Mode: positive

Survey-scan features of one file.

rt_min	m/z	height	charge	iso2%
16.84	482.483	1.3e1	-	-
16.84	741.702	1.1e1	-	-
16.84	173.082	9.1e0	-	-
16.84	604.580	5.1e1	-	-
16.84	522.501	3.3e1	-	-
16.84	548.524	3.3e1	-	-
16.84	560.505	3.0e1	-	-
16.84	666.689	2.6e1	-	-
16.84	597.620	2.4e1	-	-
16.84	217.110	2.4e1	-	-
16.85	537.520	2.6e1	-	-
16.85	670.635	2.5e1	-	-
16.85	508.487	2.3e1	-	-
16.85	489.420	1.2e1	-	-
16.86	582.603	4.9e1	-	-
16.86	618.604	4.5e1	-	-
16.86	568.579	4.1e1	-	-
16.87	552.559	4.5e1	-	-
16.87	565.539	4.1e1	-	-
16.87	619.592	4.1e1	-	-
16.87	623.610	3.6e1	-	-
16.87	182.196	3.1e1	-	-
16.87	706.699	2.2e1	-	-
16.87	695.671	1.5e1	-	-
16.88	566.567	5.7e1	-	-
16.88	608.611	5.6e1	-	-
16.88	634.622	5.1e1	-	-
16.88	596.610	4.7e1	-	-
16.88	616.581	3.9e1	-	-
16.88	599.515	2.3e1	-	-
16.88	716.681	2.1e1	-	-
16.88	684.657	1.7e1	-	-
16.88	265.969	1.5e1	-	-
16.88	185.121	1.3e1	-	-
16.89	605.588	4.2e1	-	-
16.89	688.678	3.1e1	-	-
16.89	565.547	2.9e1	-	-
16.89	645.605	2.5e1	-	-
16.89	505.460	1.4e1	-	-
16.89	729.689	1.4e1	-	-
16.89	129.990	1.4e1	-	-
16.90	578.564	4.5e1	-	-
16.90	617.586	3.6e1	-	-
16.90	691.677	2.6e1	-	-
16.90	575.534	2.5e1	-	-
16.90	498.492	2.3e1	-	-
16.90	103.960	2.2e1	-	-
16.90	112.087	1.6e1	-	-
16.90	158.967	1.2e1	-	-
16.90	624.647	4.0e1	-	-
16.90	182.192	3.2e1	-	-
16.90	512.515	2.4e1	-	-
16.90	519.455	2.1e1	-	-
16.90	571.499	2.1e1	-	-
16.90	492.461	1.6e1	-	-
16.90	170.101	1.5e1	-	-
16.90	481.456	1.0e1	-	-
16.91	610.623	4.3e1	-	-
16.91	658.618	4.2e1	-	-
16.91	562.534	4.1e1	-	-
16.91	631.593	3.5e1	-	-
16.91	524.518	3.4e1	-	-
16.91	664.681	3.2e1	-	-
16.91	661.651	2.6e1	-	-
16.91	414.277	2.4e1	-	-
16.91	553.543	2.4e1	-	-
16.92	674.663	3.6e1	-	-
16.92	692.711	3.1e1	-	-
16.92	615.565	2.9e1	-	-
16.92	526.533	2.8e1	-	-
16.92	547.500	1.9e1	-	-
16.92	570.603	1.9e1	-	-
16.92	399.312	1.6e1	-	-
16.93	591.569	4.2e1	-	-
16.93	568.575	3.9e1	-	-
16.93	595.605	3.9e1	-	-
16.93	567.565	2.9e1	-	-
16.93	569.588	1.8e1	-	-
16.93	147.938	1.3e1	-	-
16.94	554.568	4.7e1	-	-
16.94	588.542	4.5e1	-	-
16.94	607.596	4.2e1	-	-
16.94	614.569	2.7e1	-	-
16.94	525.515	2.4e1	-	-
16.94	509.479	2.1e1	-	-
16.94	711.659	1.8e1	-	-
16.94	669.598	1.7e1	-	-
16.94	497.476	1.6e1	-	-
16.95	586.537	3.1e1	-	-
16.95	273.174	2.8e1	-	-
16.95	583.596	1.7e1	-	-
16.95	706.733	1.6e1	-	-
16.95	514.534	1.2e1	-	-
16.95	124.090	1.2e1	-	-
16.95	686.645	2.5e1	-	-
16.95	102.094	1.4e1	-	-
16.96	656.607	2.3e1	-	-
16.96	573.518	1.9e1	-	-
16.96	560.510	1.7e1	-	-
16.98	575.525	3.0e1	-	-
16.98	657.609	2.0e1	-	-
16.98	191.146	1.6e1	-	-
16.99	341.906	5.7e1	-	-
16.99	384.356	4.6e1	-	-
16.99	282.282	4.2e1	-	-
16.99	627.547	2.2e1	-	-
16.99	615.552	2.0e1	-	-
16.99	517.456	1.4e1	-	-
16.99	199.188	8.9e0	-	-
17.00	254.256	5.2e1	-	-
17.00	341.806	5.0e1	-	-
17.00	268.269	4.8e1	-	-
17.00	431.330	3.6e1	-	-
17.00	312.186	2.8e1	-	-
17.00	192.147	1.7e1	-	-
17.00	170.160	1.5e1	-	-
17.00	535.482	1.4e1	-	-
17.01	212.202	3.3e1	-	-
17.01	209.161	2.8e1	-	-
17.01	173.136	2.5e1	-	-
17.01	109.105	1.5e1	-	-
17.01	267.185	4.6e1	-	-
17.01	175.151	3.7e1	-	-
17.01	688.673	1.6e1	-	-
17.02	175.154	4.1e1	-	-
17.02	211.176	3.7e1	-	-
17.02	273.173	3.2e1	-	-
17.02	103.956	1.9e1	-	-
17.02	497.490	1.2e1	-	-
17.04	545.469	2.0e1	-	-
17.04	294.184	1.8e1	-	-
17.04	171.149	1.1e1	-	-
17.06	686.659	3.0e1	-	-
17.06	699.655	2.3e1	-	-
17.06	111.022	1.1e1	-	-
17.06	102.130	4.4e1	-	-
17.06	658.630	3.5e1	-	-
17.06	522.516	3.2e1	-	-
17.06	700.679	3.1e1	-	-
17.06	587.531	2.6e1	-	-
17.06	758.735	1.3e1	-	-
17.06	149.029	1.1e1	-	-
17.07	548.520	5.1e1	-	-
17.07	562.536	4.6e1	-	-
17.07	413.272	4.1e1	-	-
17.07	399.311	2.0e1	-	-
17.07	740.705	1.3e1	-	-
17.08	554.559	4.1e1	-	-
17.08	656.608	3.9e1	-	-
17.08	673.630	2.4e1	-	-
17.08	487.371	2.3e1	-	-
17.08	507.473	2.0e1	-	-
17.08	515.437	1.8e1	-	-
17.08	653.686	1.6e1	-	-
17.08	715.702	1.5e1	-	-
17.09	631.592	4.6e1	-	-
17.09	589.553	3.4e1	-	-
17.09	702.694	3.3e1	-	-
17.09	506.470	3.0e1	-	-
17.09	419.332	2.8e1	-	-
17.09	535.490	2.6e1	-	-
17.09	643.582	2.4e1	-	-
17.09	728.714	2.3e1	-	-
17.10	629.589	3.2e1	-	-
17.10	559.502	2.5e1	-	-
17.10	613.572	2.1e1	-	-
17.10	112.092	1.9e1	-	-
17.10	451.410	1.4e1	-	-
17.11	595.595	4.0e1	-	-
17.11	649.648	3.9e1	-	-
17.11	560.511	3.6e1	-	-
17.11	549.520	3.0e1	-	-
17.11	521.482	2.7e1	-	-
17.11	523.503	2.6e1	-	-
17.11	681.649	2.4e1	-	-
17.11	720.746	2.2e1	-	-
17.11	480.456	2.1e1	-	-
17.11	265.964	2.0e1	-	-
17.11	105.958	1.5e1	-	-
17.12	575.529	4.2e1	-	-
17.12	563.540	4.1e1	-	-
17.12	603.567	3.8e1	-	-
17.12	522.509	3.2e1	-	-
17.12	558.510	2.6e1	-	-
17.12	570.481	2.5e1	-	-
17.12	625.549	2.1e1	-	-
17.12	619.591	5.1e1	-	-
17.12	538.529	5.0e1	-	-
17.12	658.607	4.7e1	-	-
17.12	588.549	4.6e1	-	-
17.12	567.565	4.4e1	-	-
17.12	573.515	3.9e1	-	-
17.12	710.536	3.5e1	-	-
17.12	656.618	3.3e1	-	-
17.12	612.551	3.0e1	-	-
17.12	547.500	2.8e1	-	-
17.12	532.487	2.8e1	-	-
17.12	521.474	2.2e1	-	-
17.12	542.576	1.9e1	-	-
17.12	513.525	1.4e1	-	-
17.12	331.212	1.2e1	-	-
17.13	577.550	5.0e1	-	-
17.13	686.664	3.5e1	-	-
17.13	600.547	3.4e1	-	-
17.13	226.957	3.3e1	-	-
17.13	655.592	3.2e1	-	-
17.13	519.466	3.0e1	-	-
17.13	528.552	1.9e1	-	-
17.14	554.568	5.2e1	-	-
17.14	607.593	4.6e1	-	-
17.14	537.515	3.9e1	-	-
17.14	680.488	3.8e1	-	-
17.14	736.546	3.4e1	-	-
17.14	689.669	3.2e1	-	-
17.14	419.320	3.1e1	-	-
17.14	748.540	3.1e1	-	-
17.14	585.516	2.6e1	-	-
17.14	468.454	1.9e1	-	-
17.14	450.403	1.3e1	-	-
17.15	579.566	5.6e1	-	-
17.15	702.682	4.8e1	-	-
17.15	534.497	4.2e1	-	-
17.15	273.170	4.1e1	-	-
17.15	732.721	3.1e1	-	-
17.15	639.652	2.8e1	-	-
17.15	583.600	2.6e1	-	-
17.15	477.420	1.8e1	-	-
17.15	136.023	1.8e1	-	-
17.15	465.409	1.4e1	-	-
17.15	414.280	1.1e1	-	-
17.16	624.646	5.4e1	-	-
17.16	609.605	4.3e1	-	-
17.16	670.638	3.9e1	-	-
17.16	684.644	3.4e1	-	-
17.16	512.522	3.0e1	-	-
17.16	112.090	2.2e1	-	-
17.17	643.602	3.0e1	-	-
17.17	752.720	2.2e1	-	-
17.17	492.453	2.1e1	-	-
17.17	359.248	9.1e0	-	-
17.17	540.558	4.6e1	-	-
17.17	565.551	4.0e1	-	-
17.17	273.174	3.6e1	-	-
17.17	656.622	3.4e1	-	-
17.17	506.466	3.3e1	-	-
17.17	601.548	3.2e1	-	-
17.17	684.221	3.2e1	-	-
17.17	517.450	2.4e1	-	-
17.17	718.714	2.3e1	-	-
17.17	129.994	1.9e1	-	-
17.17	733.739	1.8e1	-	-
17.17	481.445	1.5e1	-	-
17.17	173.083	9.1e0	-	-
17.18	524.512	5.2e1	-	-
17.18	692.694	5.0e1	-	-
17.18	633.612	4.9e1	-	-
17.18	688.655	4.6e1	-	-
17.18	549.513	3.9e1	-	-
17.18	597.616	2.7e1	-	-
17.18	703.676	2.6e1	-	-
17.18	742.732	1.8e1	-	-
17.18	483.472	1.6e1	-	-
17.19	146.984	4.5e1	-	-
17.19	615.548	3.8e1	-	-
17.19	686.650	3.8e1	-	-
17.19	182.192	3.7e1	-	-
17.19	496.483	3.7e1	-	-
17.19	545.485	2.9e1	-	-
17.19	571.503	2.5e1	-	-
17.19	250.180	2.0e1	-	-
17.19	102.090	2.0e1	-	-
17.20	658.625	4.8e1	-	-
17.20	623.647	4.6e1	-	-
17.20	542.564	2.7e1	-	-
17.20	217.109	2.4e1	-	-
17.20	509.481	2.2e1	-	-
17.20	734.761	2.0e1	-	-
17.20	583.489	1.7e1	-	-
17.20	444.362	1.0e1	-	-
17.21	574.529	4.7e1	-	-
17.21	642.594	4.5e1	-	-
17.21	754.708	1.8e1	-	-
17.21	478.438	1.8e1	-	-
17.21	470.484	1.3e1	-	-
17.22	591.569	5.0e1	-	-
17.22	700.673	3.7e1	-	-
17.22	551.536	3.7e1	-	-
17.22	419.320	3.2e1	-	-
17.22	525.517	2.9e1	-	-
17.22	710.679	2.9e1	-	-
17.22	694.712	2.9e1	-	-
17.22	452.427	1.7e1	-	-
17.22	768.764	1.7e1	-	-
17.23	548.519	5.2e1	-	-
17.23	617.578	4.7e1	-	-
17.23	563.527	4.5e1	-	-
17.23	535.492	3.2e1	-	-
17.23	532.477	3.0e1	-	-
17.23	657.607	2.8e1	-	-
17.23	730.722	2.6e1	-	-
17.23	441.314	2.4e1	-	-
17.23	215.128	2.2e1	-	-
17.23	495.469	1.6e1	-	-
17.23	536.519	5.1e1	-	-
17.23	603.558	4.5e1	-	-
17.23	487.377	3.0e1	-	-
17.23	265.968	3.0e1	-	-
17.23	691.695	2.9e1	-	-
17.23	494.472	2.8e1	-	-
17.23	112.091	2.0e1	-	-
17.23	479.437	1.7e1	-	-
17.23	712.248	1.3e1	-	-
17.24	678.688	4.9e1	-	-
17.24	614.562	4.7e1	-	-
17.24	682.645	4.3e1	-	-
17.24	146.981	4.3e1	-	-
17.24	546.504	3.6e1	-	-
17.24	158.969	3.0e1	-	-
17.24	570.606	3.0e1	-	-
17.24	637.664	3.0e1	-	-
17.24	543.461	1.8e1	-	-
17.24	250.184	1.6e1	-	-
17.24	469.448	1.1e1	-	-
17.25	704.705	4.1e1	-	-
17.25	689.666	3.4e1	-	-
17.25	510.499	3.2e1	1	-
17.25	391.292	2.6e1	-	-
17.25	149.027	1.2e1	-	-
17.26	630.583	5.1e1	-	-
17.26	540.550	4.4e1	-	-
17.26	560.516	4.3e1	-	-
17.26	647.624	4.2e1	-	-
17.26	629.590	3.0e1	-	-
17.26	750.543	3.0e1	-	-
17.26	730.698	2.9e1	-	-
17.27	146.985	3.9e1	-	-
17.27	561.510	3.7e1	-	-
17.27	535.501	3.5e1	-	-
17.27	572.519	3.1e1	-	-
17.27	722.689	2.3e1	-	-
17.28	593.582	5.8e1	-	-
17.28	692.673	4.3e1	-	-
17.28	555.589	2.8e1	-	-
17.28	584.500	2.4e1	-	-
17.28	732.752	2.0e1	-	-
17.28	530.466	1.8e1	-	-
17.28	259.159	1.2e1	-	-
17.28	522.501	3.6e1	-	-
17.28	537.522	3.3e1	-	-
17.28	265.968	3.0e1	-	-
17.28	533.490	2.7e1	-	-
17.29	616.582	5.5e1	-	-
17.29	567.559	4.6e1	-	-
17.29	661.639	4.5e1	-	-
17.29	523.498	3.7e1	-	-
17.29	584.604	3.5e1	-	-
17.29	111.020	1.0e1	-	-
17.30	521.485	3.5e1	-	-
17.30	712.677	3.1e1	-	-
17.30	655.585	3.0e1	-	-
17.30	480.467	1.5e1	-	-
17.31	623.611	4.9e1	-	-
17.31	601.543	4.5e1	-	-
17.31	663.651	4.4e1	-	-
17.31	577.552	3.9e1	-	-
17.31	534.507	3.4e1	-	-
17.31	547.493	3.3e1	-	-
17.31	487.373	2.8e1	-	-
17.31	365.890	9.7e0	-	-
17.32	581.583	5.2e1	-	-
17.32	570.609	2.9e1	-	-
17.32	226.954	2.8e1	-	-
17.32	509.493	2.1e1	-	-
17.32	355.285	1.9e1	-	-
17.33	524.519	5.4e1	-	-
17.33	601.554	4.3e1	-	-
17.33	629.573	3.8e1	-	-
17.33	217.113	2.6e1	-	-
17.33	494.457	1.7e1	-	-
17.33	479.443	1.6e1	-	-
17.34	616.574	5.6e1	-	-
17.34	273.171	4.6e1	-	-
17.34	583.606	3.0e1	-	-
17.34	569.589	2.8e1	-	-
17.34	399.314	2.2e1	-	-
17.34	645.616	4.2e1	-	-
17.34	573.517	3.6e1	-	-
17.34	642.595	3.4e1	-	-
17.34	641.575	2.8e1	-	-
17.34	698.651	2.4e1	-	-
17.34	689.691	2.4e1	-	-
17.34	103.960	2.1e1	-	-
17.34	441.310	2.0e1	-	-
17.34	468.454	1.6e1	-	-
17.34	750.541	1.3e1	-	-
17.34	107.972	1.0e1	-	-
17.34	499.505	9.1e0	-	-
17.35	526.539	5.2e1	-	-
17.35	623.630	4.6e1	-	-
17.35	690.685	4.4e1	-	-
